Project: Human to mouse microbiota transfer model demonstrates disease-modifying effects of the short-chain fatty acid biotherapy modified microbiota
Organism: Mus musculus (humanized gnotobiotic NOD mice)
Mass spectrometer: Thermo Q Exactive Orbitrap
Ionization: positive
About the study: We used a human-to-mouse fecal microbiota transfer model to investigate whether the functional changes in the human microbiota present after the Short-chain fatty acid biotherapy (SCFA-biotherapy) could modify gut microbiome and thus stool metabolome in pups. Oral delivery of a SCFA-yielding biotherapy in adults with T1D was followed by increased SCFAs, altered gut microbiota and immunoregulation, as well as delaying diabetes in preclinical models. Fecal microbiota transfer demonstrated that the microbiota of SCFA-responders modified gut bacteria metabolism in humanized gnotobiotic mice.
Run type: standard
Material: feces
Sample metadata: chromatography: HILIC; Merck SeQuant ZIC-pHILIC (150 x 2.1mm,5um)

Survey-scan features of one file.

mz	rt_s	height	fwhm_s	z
212.062	668	4.4e5	10	-
139.051	675	2.0e6	16	1
380.901	676	4.7e5	208	-
212.079	680	4.8e5	31	-
234.078	688	9.7e6	161	1
97.991	688	1.1e6	34	-
138.055	689	1.5e6	13	1
183.063	691	2.9e6	14	1
161.081	691	2.4e6	13	1
178.108	691	7.8e5	14	-
205.045	691	5.5e5	14	-
236.073	691	5.1e5	24	-
143.071	691	9.8e6	14	1
115.076	691	1.6e6	15	1
227.027	691	6.9e5	15	-
127.073	692	1.6e6	16	1
212.062	695	4.9e5	22	-
212.123	695	4.3e5	22	-
155.054	700	1.3e6	12	1
133.072	701	4.6e5	11	-
195.122	703	5.0e5	311	-
234.918	708	1.8e6	373	-
97.991	709	1.2e6	19	-
212.117	714	6.3e5	76	-
194.118	718	3.1e6	286	-
102.128	718	5.7e5	35	-
212.130	720	4.4e5	16	-
212.112	721	4.5e5	23	-
212.079	725	5.2e5	11	-
178.123	726	8.0e5	54	-
214.101	726	6.3e5	266	-
148.097	726	4.8e5	293	-
212.074	733	5.6e5	162	1
212.096	737	7.3e7	313	-
187.058	739	2.9e6	21	1
213.099	742	5.5e6	306	-
214.091	742	3.2e6	304	1
102.128	742	5.0e5	21	-
212.112	742	4.2e5	7	-
224.129	750	2.5e6	298	1
